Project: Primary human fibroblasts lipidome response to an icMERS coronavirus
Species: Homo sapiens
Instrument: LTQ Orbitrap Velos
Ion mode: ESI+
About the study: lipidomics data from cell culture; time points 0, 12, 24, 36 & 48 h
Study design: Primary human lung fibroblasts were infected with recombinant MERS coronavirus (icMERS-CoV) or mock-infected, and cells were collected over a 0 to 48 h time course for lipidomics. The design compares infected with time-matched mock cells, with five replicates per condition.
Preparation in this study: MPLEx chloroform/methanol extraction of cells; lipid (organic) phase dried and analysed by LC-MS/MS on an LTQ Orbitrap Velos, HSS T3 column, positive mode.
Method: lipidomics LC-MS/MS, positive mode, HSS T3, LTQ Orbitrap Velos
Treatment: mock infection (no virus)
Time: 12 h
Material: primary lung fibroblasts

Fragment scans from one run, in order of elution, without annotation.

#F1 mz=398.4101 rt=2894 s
(299.2199 100)
(199.1866 16)
(363.3492 13)
(339.2127 10)
(353.3585 7)
(310.3594 7)
(305.3081 6)
(286.3545 6)
(155.1365 4)
(171.1956 4)
(273.1845 4)
(139.1520 4)
(338.2301 4)
(331.3655 4)
(230.1952 4)
(314.2769 3)
(123.1261 3)
(167.1149 3)

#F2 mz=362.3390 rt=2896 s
(307.1295 100)
(344.3882 38)
(195.1271 32)
(320.2806 30)
(95.0387 27)
(282.3284 21)
(289.1621 21)
(305.3329 17)
(283.2030 17)
(251.1756 17)
(313.1155 17)
(290.3500 15)
(141.1843 13)
(271.1947 12)
(266.1657 12)
(205.1885 12)
(324.7518 10)
(343.2602 10)

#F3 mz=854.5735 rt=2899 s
(767.5583 100)
(183.9713 39)
(836.7998 10)
(711.9274 7)
(756.3770 6)
(795.7480 6)
(768.7612 6)
(837.6382 5)
(668.5724 5)
(658.8456 5)
(725.6562 3)
(753.0045 3)
(760.7452 3)
(518.5275 3)
(744.4289 3)
(669.6165 3)
(596.6282 3)
(550.5062 2)

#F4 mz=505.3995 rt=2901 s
(487.5675 100)
(449.3692 53)
(497.0801 39)
(448.4436 27)
(488.4696 23)
(447.2465 14)
(469.6755 9)
(207.2471 9)
(460.9899 9)
(445.5273 8)
(323.2229 6)
(195.2348 6)
(402.2433 5)
(341.3555 5)
(327.3141 5)
(255.2865 5)
(449.9830 5)
(337.3938 5)

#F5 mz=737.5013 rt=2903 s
(184.0734 100)
(596.4763 29)
(552.5066 15)
(185.0766 12)
(639.4297 9)
(644.6495 6)
(560.9312 6)
(401.7315 5)
(421.0465 5)
(307.2637 5)
(228.1693 5)
(306.3446 5)

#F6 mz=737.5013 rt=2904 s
(552.5650 100)
(596.5535 53)
(551.5931 13)
(184.0132 10)
(720.6685 7)
(679.6666 6)
(639.6273 6)
(719.8373 6)
(719.1550 3)
(678.6561 3)
(595.5366 3)
(701.3072 3)
(677.6152 3)
(625.6913 2)
(267.2950 2)
(185.0925 2)
(618.4822 2)
(661.6305 2)

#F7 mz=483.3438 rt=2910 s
(329.2063 100)
(466.4870 89)
(465.4960 76)
(343.2167 65)
(423.4368 20)
(425.3753 18)
(344.2739 17)
(475.2092 15)
(447.6776 12)
(427.4817 12)

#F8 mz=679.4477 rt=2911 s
(623.4709 100)
(567.4129 17)
(184.0446 12)
(607.5003 5)
(551.3992 3)
(185.0299 2)
(624.4257 1)

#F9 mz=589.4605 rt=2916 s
(531.5197 100)
(571.6510 60)
(339.3498 19)
(570.8689 18)
(529.5835 13)
(572.5604 13)
(543.7637 13)
(251.2194 12)
(553.5861 11)
(533.4755 9)
(515.5663 8)
(351.3198 8)
(557.7147 6)
(554.5953 6)
(532.5758 5)
(544.5982 5)
(307.1692 5)
(488.8169 5)

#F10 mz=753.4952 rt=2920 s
(184.1118 100)
(695.5867 59)
(735.8737 54)
(706.5914 46)
(694.6976 46)
(735.0685 43)
(744.8893 34)
(612.6958 28)
(736.7219 25)
(599.5553 20)
(679.5694 19)
(430.4255 18)
(465.2231 18)
(718.4757 17)
(647.6177 17)
(655.6249 17)
(570.9296 17)
(692.7224 16)

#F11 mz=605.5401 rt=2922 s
(266.2180 100)
(265.2856 85)
(587.6403 82)
(267.2578 44)
(531.6883 26)
(545.5034 25)
(248.3120 23)
(549.4440 22)
(588.6806 19)
(247.2390 18)
(249.3004 18)
(322.3723 14)
(163.1060 14)
(547.5861 12)
(369.2188 12)
(136.0604 11)
(569.5134 10)
(560.6589 9)

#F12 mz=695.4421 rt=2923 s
(363.1718 100)
(535.2972 51)
(221.1537 49)
(591.3597 34)
(419.2344 22)
(307.1093 22)
(479.2363 17)
(184.0729 13)
(647.4254 10)
(193.1595 10)
(555.3277 9)
(499.2569 9)
(509.2420 8)
(656.6580 5)
(137.0965 5)
(453.1730 4)
(235.2208 4)
(534.9086 3)

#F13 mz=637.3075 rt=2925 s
(371.0720 100)
(619.7527 10)
(581.3600 8)
(618.6437 3)
(322.2989 3)
(620.5778 3)
(579.5412 3)
(629.2161 2)
(577.6649 2)
(585.7177 1)
(184.0191 1)
(628.4444 1)
(431.2272 1)

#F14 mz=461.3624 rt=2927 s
(289.1147 100)
(303.1349 91)
(141.0654 71)
(155.0797 63)
(99.0739 37)
(307.2107 36)
(321.2254 31)
(85.0726 30)
(148.9875 11)
(113.0730 10)
(83.0181 3)
(167.0501 2)
(444.4719 1)

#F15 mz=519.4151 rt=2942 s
(501.4590 100)
(358.4100 23)
(502.4488 10)
(356.3551 9)
(474.4293 9)
(355.1988 6)
(330.3031 6)
(328.3535 5)
(263.2300 4)
(459.4236 4)
(477.5382 4)
(443.3819 4)
(483.5788 3)
(489.7106 3)
(463.1817 3)
(461.3762 3)
(504.3380 3)
(193.2130 3)

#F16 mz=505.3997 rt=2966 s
(487.4921 100)
(496.9929 29)
(488.4676 18)
(445.4963 14)
(447.4044 8)
(417.3189 8)
(489.2744 7)
(460.5004 6)
(283.2142 5)
(337.2083 4)
(309.2543 4)
(132.1028 4)
(448.7395 3)
(461.3744 3)
(313.2318 3)
(439.7057 3)
(197.1819 3)
(165.0940 3)

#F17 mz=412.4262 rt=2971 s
(394.4201 100)
(301.2495 37)
(395.3712 25)
(367.3702 8)
(282.3524 6)
(352.3789 5)
(123.1433 5)
(325.3899 4)
(130.1273 3)
(366.4083 3)
(324.3387 3)
(353.2434 2)
(266.3051 2)
(314.2899 2)
(96.8997 2)
(327.3472 2)
(210.1603 2)
(254.0695 2)

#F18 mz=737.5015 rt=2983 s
(639.4402 100)
(184.0735 25)
(327.1741 14)
(661.4380 8)
(605.3738 7)
(299.1433 7)
(552.5090 5)
(345.1840 5)
(185.0769 4)
(549.3057 3)
(473.1726 2)
(317.1535 2)
(459.3774 2)
(547.8463 1)
(404.0771 1)
(507.6113 1)

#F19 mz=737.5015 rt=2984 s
(639.5654 100)
(552.5737 54)
(679.5626 36)
(551.6750 7)
(184.0042 7)
(719.6307 3)
(678.7787 3)
(481.3740 3)
(453.2346 2)
(718.7086 2)
(596.6494 2)
(600.6752 2)
(720.7100 1)
(661.6212 1)
(640.2836 1)
(677.6520 1)
(499.3147 1)
(578.5913 1)

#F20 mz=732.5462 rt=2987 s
(184.0490 100)
(185.0208 23)
(578.6648 15)
(186.0381 9)
(715.7292 3)
(714.7871 2)
(496.3845 2)
(577.6854 1)

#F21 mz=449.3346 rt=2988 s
(433.0860 100)
(431.4392 55)
(291.1687 43)
(141.1004 41)
(290.1299 39)
(142.0991 32)
(309.2697 20)
(289.1749 18)
(308.2794 16)
(413.4477 14)
(99.1065 13)
(143.1346 7)
(391.3979 7)
(100.1244 6)
(179.1384 5)
(351.3518 4)
(149.0414 4)
(373.4525 4)

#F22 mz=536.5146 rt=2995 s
(519.3245 100)
(518.7006 87)
(503.1645 43)
(281.0666 22)
(520.2458 19)
(504.2032 14)
(480.9154 11)
(299.0641 10)
(491.5584 8)
(500.6579 6)
(363.2674 5)
(387.2004 5)
(282.2307 4)
(473.7042 4)
(311.2495 4)
(527.7643 4)
(477.4253 3)
(490.6843 3)

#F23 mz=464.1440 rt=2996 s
(343.0151 100)
(361.0260 93)
(431.0859 32)
(149.0448 30)
(360.0295 18)
(359.0278 16)
(342.0182 15)
(341.0211 14)
(151.0413 9)
(225.0450 5)
(147.0655 4)
(150.0432 4)
(167.0540 4)
(223.0646 3)
(324.9561 3)
(326.9831 3)
(344.9989 3)
(138.8321 3)

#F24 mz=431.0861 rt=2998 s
(343.0148 100)
(342.0462 51)
(341.0527 27)
(360.9862 25)
(360.0109 11)
(359.0386 7)
(343.9344 1)
(344.9835 1)

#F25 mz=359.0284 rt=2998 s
(324.7082 100)
(285.2457 92)
(199.1356 87)
(318.2728 85)
(200.8632 73)
(247.3090 72)
(140.1134 71)
(126.9003 67)
(139.9253 62)

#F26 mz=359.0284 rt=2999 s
(341.3206 100)
(176.9956 54)
(323.3486 48)
(275.2924 32)
(303.3714 32)
(343.2610 32)
(257.1519 32)
(313.2885 26)
(271.1223 22)
(153.1197 21)
(129.0507 20)
(219.2192 18)
(259.1827 18)
(249.2735 18)
(191.1299 15)
(298.3047 15)
(314.2249 14)
(322.2035 14)

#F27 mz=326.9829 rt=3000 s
(326.9848 100)
(310.9635 1)
(311.9608 1)

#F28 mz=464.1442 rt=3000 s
(363.0243 100)
(345.0135 93)
(343.0154 45)
(433.0850 39)
(362.0264 39)
(344.0153 36)
(361.0251 35)
(149.0448 28)
(151.0415 15)
(341.0014 8)
(328.9849 6)
(176.9071 6)
(156.9355 6)
(280.2953 6)
(226.0472 5)
(156.1917 5)
(420.0913 5)
(150.1697 5)

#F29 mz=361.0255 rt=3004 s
(343.3981 100)
(318.8055 34)
(179.1954 24)
(291.2744 22)
(259.1469 17)
(145.0705 17)
(137.1275 16)
(263.3178 15)
(280.9534 15)
(235.1183 13)
(197.1219 13)
(149.1720 12)
(265.2958 12)
(255.1720 11)
(344.4000 10)
(203.2045 9)
(119.0726 8)
(184.1963 8)

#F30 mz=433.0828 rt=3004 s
(363.0236 100)
(345.0132 99)
(343.0149 54)
(361.0258 49)
(344.0154 48)
(362.0268 47)
(151.0415 35)
(149.0448 32)
(433.0856 13)
(150.0441 12)
(98.9837 8)
(360.0293 7)
(342.0175 7)
(149.0627 7)
(147.0652 6)
(328.9822 5)
(227.0397 5)
(169.0521 5)

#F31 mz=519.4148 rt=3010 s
(501.5271 100)
(502.5244 27)
(474.3977 22)
(461.4565 13)
(459.4222 12)
(375.4242 9)
(477.4398 8)
(411.4202 7)
(313.2287 6)
(363.3206 6)
(464.0865 6)
(510.2853 6)
(460.4125 6)
(473.5232 6)
(431.5297 5)
(309.2917 5)
(179.1062 4)
(489.3615 4)

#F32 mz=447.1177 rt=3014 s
(361.0258 100)
(343.0151 95)
(149.0448 37)
(359.0277 17)
(341.0191 17)
(342.0166 16)
(149.0234 14)
(360.0286 14)
(151.0417 13)
(326.9839 10)
(225.0435 7)
(147.0653 6)
(227.0388 6)
(167.0554 6)
(344.9959 5)
(150.0439 5)
(431.0909 4)
(223.0640 3)

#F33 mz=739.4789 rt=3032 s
(598.6014 100)
(641.5359 12)
(722.3493 12)
(597.6803 9)
(647.5800 5)
(184.0928 2)
(679.6114 2)
(663.5550 2)
(720.6660 2)
(680.6122 1)
(599.4323 1)

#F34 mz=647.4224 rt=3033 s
(591.3596 100)
(647.4221 84)
(535.2972 55)
(479.2346 7)

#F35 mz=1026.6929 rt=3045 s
(540.6475 100)
(864.8812 26)
(522.7037 26)
(702.6155 23)
(864.2023 9)
(1008.8763 5)
(969.0786 3)
(538.4404 2)
(884.7082 1)
(504.9218 1)
(863.1465 1)
(551.8892 1)
(824.2210 1)

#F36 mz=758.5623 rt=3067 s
(184.0162 100)
(185.0478 19)
(604.7849 10)
(186.0072 6)
(741.8026 3)
(740.7230 3)
(573.6862 2)
(699.6682 2)
(503.3289 2)
(281.1690 2)
(604.1412 1)
(208.0333 1)
(617.6050 1)
(700.6996 1)
(299.0675 1)
(429.2043 1)

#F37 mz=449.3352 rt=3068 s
(431.3835 100)
(291.2108 59)
(290.1838 56)
(142.1187 46)
(141.0481 45)
(289.0076 28)
(432.9456 27)
(309.1819 20)
(308.2592 19)
(85.1001 17)
(99.0382 16)
(413.4154 13)
(143.0761 10)
(373.4186 8)
(86.0731 8)
(100.0906 7)
(123.0256 5)
(203.1945 5)

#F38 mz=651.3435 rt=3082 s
(634.2891 100)
(295.2907 80)
(322.0312 42)
(277.2657 10)
(632.6578 5)
(631.8666 2)
(165.1431 1)

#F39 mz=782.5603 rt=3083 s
(184.0277 100)
(723.6274 21)
(185.0153 20)
(186.0194 4)
(599.6039 3)
(722.6744 3)
(262.0419 2)

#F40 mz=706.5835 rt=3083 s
(184.0735 100)
(185.0770 33)
(186.0777 25)
(124.9998 3)
(187.0813 3)

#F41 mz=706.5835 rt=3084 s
(184.0050 100)
(184.9943 31)
(185.9664 16)
(687.6782 9)
(688.6471 7)
(186.9560 1)

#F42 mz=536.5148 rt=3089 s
(519.3030 100)
(518.5698 73)
(503.1896 36)
(281.1361 18)
(520.2650 14)
(476.5303 6)
(500.5910 6)
(504.3647 5)
(480.4196 5)
(300.1693 5)
(491.6011 4)
(299.2532 4)
(490.8170 4)
(477.5818 3)
(501.6555 3)
(527.6163 3)
(399.4770 3)
(296.3181 3)

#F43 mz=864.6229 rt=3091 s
(679.7835 100)
(806.7769 49)
(846.8122 17)
(805.7167 16)
(847.7667 8)
(184.0521 7)
(651.8199 7)
(681.5785 7)
(749.7613 6)
(779.7264 6)
(236.0337 6)
(747.7338 4)
(807.6313 3)
(829.8770 3)
(284.0341 3)
(441.5287 2)
(726.6794 2)
(447.1244 2)

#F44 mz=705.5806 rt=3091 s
(184.0734 100)
(185.0769 26)
(186.0776 10)
(124.9998 3)
(104.1068 1)

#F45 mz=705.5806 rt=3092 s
(184.0293 100)
(185.0113 28)
(687.6841 12)
(186.0137 9)
(686.7801 5)

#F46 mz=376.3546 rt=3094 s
(358.3608 100)
(359.1815 64)
(317.2335 40)
(256.8976 28)
(302.0923 24)
(109.1400 18)
(330.3725 14)
(332.3106 13)
(270.3206 10)
(360.0326 9)
(341.3820 9)
(331.3587 9)
(293.2884 8)
(185.0841 8)
(203.2501 8)
(263.1695 8)
(253.1361 8)
(252.1849 7)

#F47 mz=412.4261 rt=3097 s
(301.1408 100)
(366.4095 86)
(370.3680 51)
(394.4048 38)
(300.3260 31)
(189.0159 27)
(324.3618 13)
(171.0054 12)
(326.3776 7)
(352.3189 5)
(95.0855 5)
(314.9061 4)
(123.0598 4)
(217.9495 3)
(204.2228 3)
(334.8169 3)
(212.9103 3)
(241.2094 3)

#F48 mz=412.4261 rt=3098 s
(384.4031 100)
(394.4065 93)
(370.3908 64)
(301.1378 32)
(395.4059 26)
(300.3387 20)
(383.4269 13)
(352.3047 11)
(404.4738 9)
(376.4213 3)
(356.4036 3)
(357.4246 3)
(270.1038 3)
(286.0029 3)
(151.1068 3)
(385.3607 2)
(159.0784 2)
(189.0244 2)

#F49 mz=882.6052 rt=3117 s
(183.9798 100)
(795.6176 32)
(864.8271 26)
(570.6360 13)
(824.7592 11)
(823.6729 11)
(764.7296 10)
(744.6530 9)
(526.7502 9)
(819.6229 8)
(822.6949 8)
(311.3276 7)
(865.8358 7)
(675.8047 7)
(255.9841 6)
(759.6829 6)
(863.8762 5)
(374.3047 5)

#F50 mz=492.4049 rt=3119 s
(474.4954 100)
(264.2599 96)
(447.3571 50)
(236.2173 24)
(462.5116 18)
(282.2720 9)
(475.4680 5)
(228.1841 3)
(254.2686 2)
(265.1167 2)
(247.2018 1)
(446.1565 1)
(256.3024 1)

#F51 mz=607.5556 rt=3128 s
(266.2500 100)
(551.4218 90)
(265.2249 86)
(589.6044 58)
(267.3076 43)
(590.6420 38)
(268.3363 20)
(322.3204 20)
(533.6385 18)
(549.5565 16)
(248.2763 15)
(137.1053 14)
(269.3006 13)
(532.7798 12)
(571.6326 11)
(321.3005 11)
(323.1566 10)
(531.6578 8)

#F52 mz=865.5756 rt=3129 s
(681.7760 100)
(807.8158 62)
(848.8392 60)
(808.7509 45)
(679.6964 34)
(724.1379 29)
(680.7581 23)
(806.6032 23)
(540.8031 22)
(790.8091 21)
(831.1287 21)
(849.7507 16)
(542.6756 16)
(541.7559 16)
(184.0620 16)
(606.5988 15)
(822.7054 15)
(614.6426 12)

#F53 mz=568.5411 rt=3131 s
(510.4725 100)
(550.4308 74)
(551.5179 73)
(523.5989 39)
(255.2547 27)
(269.3229 27)
(273.7477 12)
(512.5043 11)
(513.5775 10)
(314.2915 8)
(536.6282 8)
(508.5761 8)
(533.6483 8)
(270.2223 7)
(492.5619 7)
(428.2935 6)
(429.3140 5)
(327.3592 5)

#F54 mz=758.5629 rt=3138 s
(184.0009 100)
(682.6275 24)
(185.0058 23)
(700.6250 16)
(186.0017 9)
(604.6644 3)
(520.5863 3)
(538.6253 3)
(699.5528 2)
(429.2236 2)
(741.6691 1)
(503.3307 1)
(740.7650 1)
(573.6375 1)
(634.6523 1)

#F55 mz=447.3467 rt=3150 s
(289.1355 100)
(141.0676 78)
(307.2061 36)
(85.0720 21)
(99.0810 17)
(148.9779 6)
(431.1272 5)
(429.5099 3)
(287.7530 2)
(167.0540 1)

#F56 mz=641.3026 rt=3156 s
(624.2342 100)
(267.2508 62)
(340.0615 29)
(622.7841 2)
(622.1533 2)
(624.9305 2)
(151.1827 1)

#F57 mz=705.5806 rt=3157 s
(183.9712 100)
(184.9645 28)
(687.6464 15)
(185.9755 12)
(686.6486 2)

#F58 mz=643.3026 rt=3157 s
(626.4067 100)
(267.2755 45)
(625.7247 23)
(342.1419 19)
(268.2588 19)
(341.1795 8)
(340.0470 8)
(624.7673 7)
(359.4025 6)
(303.3502 2)
(623.6863 1)
(151.1615 1)
(251.2577 1)
(587.5802 1)
(149.1232 1)
(266.3176 1)

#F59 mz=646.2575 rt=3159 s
(628.6084 100)
(627.7223 40)
(629.4153 32)
(588.5700 24)
(610.7683 21)
(342.3465 20)
(268.2959 18)
(590.6302 17)
(361.4422 15)
(637.9863 12)
(589.4399 12)
(355.4146 12)
(498.3524 10)
(537.8516 10)
(614.9084 10)
(604.7011 9)
(542.7288 9)
(414.4601 9)

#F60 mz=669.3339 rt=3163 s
(545.6042 100)
(544.6343 16)
(523.6846 14)
(651.7075 13)
(652.5790 8)
(543.6941 6)
(650.9050 5)
(613.8655 4)
(542.7935 2)
(624.4673 2)
(611.6266 2)
(571.7849 2)
(557.5770 1)
(175.0182 1)
(469.5203 1)
(593.5340 1)
(529.2067 1)
(375.3631 1)

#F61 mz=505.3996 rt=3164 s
(487.5825 100)
(488.5752 12)
(449.4256 11)
(445.5256 10)
(447.3831 7)
(267.2179 5)
(462.5571 5)
(497.0830 5)
(448.4716 4)
(459.4902 4)
(191.2413 4)
(361.3460 4)
(151.1196 3)
(137.1696 3)
(169.0675 3)
(209.2145 3)
(446.5460 3)
(175.1134 3)

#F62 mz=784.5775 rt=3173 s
(183.9657 100)
(184.9648 20)
(643.5682 18)
(725.6489 5)
(186.0121 5)
(207.9634 4)
(724.5439 3)
(630.5616 3)
(599.5919 3)
(261.9790 3)
(577.6555 3)
(697.6544 2)
(767.6993 2)
(686.6872 1)
(726.5841 1)
(766.7544 1)
(601.6204 1)

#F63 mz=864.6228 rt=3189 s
(184.0733 100)
(207.9979 17)
(679.5621 11)
(657.5685 4)
(185.0760 4)
(681.3934 3)
(120.9660 3)
(341.3012 3)
(484.5738 3)
(656.6202 3)
(509.4904 3)
(547.0816 3)
(331.9684 3)
(704.7528 3)
(513.0666 2)
(213.0981 2)
(465.8666 2)

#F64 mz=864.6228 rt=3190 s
(679.6507 100)
(733.7880 54)
(806.8443 33)
(732.7149 15)
(805.8428 6)
(777.5916 6)
(804.8937 5)
(846.8685 4)
(657.7957 4)
(680.6863 3)
(655.8665 2)
(591.6086 2)
(341.3987 2)
(847.8029 2)
(766.7773 2)
(664.7204 2)
(718.6894 1)
(808.2404 1)

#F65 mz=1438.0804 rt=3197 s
(732.6467 100)
(706.7004 73)
(915.6897 39)
(705.7576 27)
(733.6665 15)
(916.7571 15)
(746.6655 14)
(720.6895 9)
(1379.1689 4)
(889.7694 3)
(704.7244 2)
(747.7194 2)
(817.8087 2)
(719.7997 2)
(917.7651 2)
(856.6709 2)
(730.6893 1)
(734.5747 1)

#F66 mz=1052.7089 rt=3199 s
(1034.8052 100)
(548.7271 39)
(890.7919 12)
(566.5465 9)
(872.9688 8)
(698.1670 7)
(264.2887 6)
(1035.9187 6)
(809.8195 5)
(710.7371 5)
(911.6808 4)
(446.1989 4)
(905.5887 4)
(989.9164 3)
(822.6769 3)
(890.0758 3)
(547.5507 3)
(940.2261 3)

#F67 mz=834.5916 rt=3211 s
(183.9768 100)
(747.5057 41)
(184.9722 24)
(185.9456 7)
(834.5984 4)
(649.6085 4)
(775.6552 2)
(505.4125 1)
(627.6033 1)
(651.5519 1)

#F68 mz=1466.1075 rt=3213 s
(733.7281 100)
(732.7109 67)
(734.6912 55)
(747.7302 15)
(748.7158 10)
(746.7357 7)
(1407.2063 6)
(916.7538 6)
(917.7991 3)
(915.7166 3)
(760.8062 1)
(735.5162 1)

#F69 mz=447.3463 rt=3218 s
(289.1091 100)
(141.0691 80)
(307.2057 35)
(85.0484 23)
(99.0488 16)
(148.9785 7)
(431.0519 4)
(429.4610 3)
(287.7252 2)
(167.0222 1)

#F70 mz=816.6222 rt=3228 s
(631.6555 100)
(675.6307 78)
(184.0073 17)
(758.6934 11)
(757.5811 11)
(630.6976 10)
(718.5911 7)
(629.6700 5)
(798.8117 5)
(632.2604 2)
(185.0468 2)
(676.3423 2)
(633.5977 2)
(756.6125 1)
(799.7598 1)

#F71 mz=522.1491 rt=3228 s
(281.0512 100)
(299.0618 92)
(149.0449 54)
(415.0368 37)
(344.9765 24)
(221.0845 14)
(341.0177 13)
(359.0287 12)
(326.9659 12)
(147.0657 10)
(167.0555 9)
(239.0952 5)
(184.0736 3)
(256.2633 3)
(284.2942 2)
(503.5015 2)
(283.0299 2)
(225.0430 1)

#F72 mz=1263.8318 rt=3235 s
(972.8768 100)
(970.9573 75)
(971.8345 57)
(782.6262 43)
(955.8386 40)
(969.9783 35)
(897.8135 32)
(956.9302 31)
(1245.3071 23)
(648.1093 20)
(1136.3436 20)
(615.9531 19)
(793.7009 16)
(1246.0594 16)
(631.6937 15)
(586.7601 15)
(611.6433 13)
(1036.0281 12)

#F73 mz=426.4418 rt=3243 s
(408.4529 100)
(409.5007 73)
(366.4261 10)
(391.4816 9)
(313.2267 8)
(376.6905 6)
(155.1724 6)
(353.2597 6)
(337.6839 5)
(184.1393 5)
(339.2557 5)
(384.3152 5)
(248.2397 4)
(411.3189 4)
(212.9565 4)
(390.3575 4)
(252.2590 3)
(330.0918 3)

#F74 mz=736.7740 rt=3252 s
(184.0735 100)
(186.0777 31)
(185.0770 31)
(187.0812 7)
(387.2896 3)
(368.3889 3)
(369.3928 2)
(124.9999 1)
(361.2736 1)
(188.0822 1)
